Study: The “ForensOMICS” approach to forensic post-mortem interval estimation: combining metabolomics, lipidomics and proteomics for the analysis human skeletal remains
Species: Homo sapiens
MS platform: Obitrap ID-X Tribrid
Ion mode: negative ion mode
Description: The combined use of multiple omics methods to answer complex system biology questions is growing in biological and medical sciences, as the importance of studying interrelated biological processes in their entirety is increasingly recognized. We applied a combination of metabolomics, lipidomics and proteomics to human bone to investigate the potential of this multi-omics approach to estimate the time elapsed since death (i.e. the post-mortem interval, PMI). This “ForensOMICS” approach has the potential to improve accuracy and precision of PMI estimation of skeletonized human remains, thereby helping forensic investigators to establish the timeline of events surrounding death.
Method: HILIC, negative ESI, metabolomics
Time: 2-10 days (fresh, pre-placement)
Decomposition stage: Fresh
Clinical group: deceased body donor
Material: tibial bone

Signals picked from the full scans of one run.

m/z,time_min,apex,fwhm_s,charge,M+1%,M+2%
726.532,8.83,1.1e5,5,1,48,-
680.544,8.83,6.8e4,5,1,51,-
510.879,8.84,9.6e4,31,-,-,-
578.866,8.84,7.7e4,31,-,-,-
718.853,8.84,5.0e4,15,-,-,-
864.648,8.84,4.2e4,6,-,-,-
791.638,8.84,3.5e4,4,1,52,-
862.650,8.84,3.1e4,6,-,-,-
605.334,8.84,3.1e4,32,-,-,-
395.264,8.84,3.0e4,14,-,-,-
629.545,8.84,1.6e5,5,1,41,12
872.679,8.84,1.3e5,5,1,55,22
442.892,8.84,1.2e5,32,-,-,-
582.878,8.84,1.2e5,31,-,-,-
374.905,8.84,1.0e5,33,-,-,-
728.557,8.84,8.4e4,6,1,52,-
508.874,8.84,5.9e4,32,-,-,-
640.836,8.84,5.0e4,28,-,-,-
721.597,8.84,3.4e4,6,-,-,-
863.655,8.84,3.3e4,5,-,-,-
672.568,8.85,1.3e5,5,1,38,33
971.713,8.85,9.4e4,17,-,-,-
1152.694,8.85,8.4e4,4,1,74,40
436.875,8.85,5.9e4,30,-,-,-
712.607,8.85,4.8e4,6,-,-,-
764.453,8.85,4.8e4,20,-,-,-
988.707,8.85,4.1e4,23,-,-,-
1014.727,8.85,3.9e4,44,-,-,-
795.591,8.86,1.4e5,21,-,-,-
723.532,8.86,1.0e5,4,1,54,20
877.550,8.86,6.1e4,20,-,-,-
867.633,8.86,5.0e4,25,-,-,-
970.710,8.86,4.8e4,6,-,-,-
840.653,8.86,4.5e4,5,1,71,-
1074.678,8.86,4.2e4,4,-,-,-
677.542,8.86,3.8e4,3,-,-,-
733.550,8.86,3.3e4,6,-,-,-
1025.757,8.86,3.1e4,13,-,-,-
753.544,8.87,1.5e5,34,-,-,-
1006.693,8.87,1.3e5,4,1,65,38
846.667,8.87,1.3e5,4,1,43,17
626.545,8.87,1.3e5,5,1,47,-
755.543,8.87,7.5e4,25,-,-,-
797.397,8.87,4.0e4,18,-,-,-
712.835,8.87,3.5e4,12,-,-,-
700.410,8.87,3.4e4,18,-,-,-
430.926,8.87,3.0e4,30,-,-,-
797.590,8.88,8.5e4,21,-,-,-
368.888,8.88,6.0e4,32,-,-,-
920.596,8.88,4.8e4,19,1,58,-
440.886,8.88,4.6e4,17,-,-,-
763.456,8.88,4.4e4,19,-,-,-
714.841,8.88,4.2e4,13,-,-,-
683.504,8.88,3.5e4,21,-,-,-
362.939,8.89,5.1e4,32,-,-,-
1023.745,8.89,4.6e4,48,-,-,-
656.580,8.89,4.2e4,6,-,-,-
708.824,8.89,3.9e4,22,-,-,-
839.616,8.89,3.0e4,22,-,-,-
1022.731,8.89,3.0e4,6,-,-,-
445.219,8.89,3.0e4,18,-,-,-
980.676,8.90,1.0e5,4,1,48,29
751.407,8.90,7.2e4,50,-,-,-
814.638,8.90,6.8e4,5,1,66,-
756.544,8.90,4.8e4,7,-,-,-
823.617,8.90,4.6e4,6,-,-,-
944.695,8.90,4.3e4,5,-,-,-
868.634,8.90,3.8e4,19,-,-,-
830.534,8.90,3.8e4,15,-,-,-
869.629,8.90,3.4e4,10,-,-,-
845.414,8.90,3.1e4,18,-,-,-
704.811,8.90,3.0e4,14,-,-,-
1058.692,8.91,1.5e5,5,1,81,26
445.258,8.91,1.2e5,39,-,-,-
754.547,8.91,8.6e4,24,-,-,-
412.121,8.91,8.1e4,29,-,-,-
780.563,8.91,6.2e4,18,-,-,-
1126.679,8.91,5.5e4,5,1,66,-
789.473,8.91,3.3e4,19,1,67,-
1005.716,8.91,3.0e4,18,-,-,-
664.585,8.92,3.4e4,7,-,-,-
614.525,8.93,1.3e5,4,1,44,34
945.699,8.93,6.9e4,8,-,-,-
819.656,8.93,4.6e4,5,-,-,-
1191.588,8.94,6.4e4,5,1,57,-
641.544,8.94,5.9e4,4,-,-,-
1187.577,8.94,3.8e4,4,-,-,-
844.630,8.94,3.2e4,8,-,-,-
1197.606,8.95,6.0e4,6,1,52,-
1119.590,8.95,5.1e4,5,1,70,-
638.570,8.95,4.2e4,11,-,-,-
422.300,8.95,3.0e4,10,-,-,-
864.823,8.96,9.9e4,5,-,-,-
1051.602,8.96,9.0e4,8,1,63,63
850.604,8.96,7.6e4,5,-,-,-
1005.601,8.96,6.6e4,6,-,-,-
973.660,8.96,5.2e4,14,-,-,-
1007.602,8.96,4.5e4,5,-,-,-
973.590,8.96,3.9e4,9,-,-,-
694.596,8.96,3.9e4,4,-,-,-
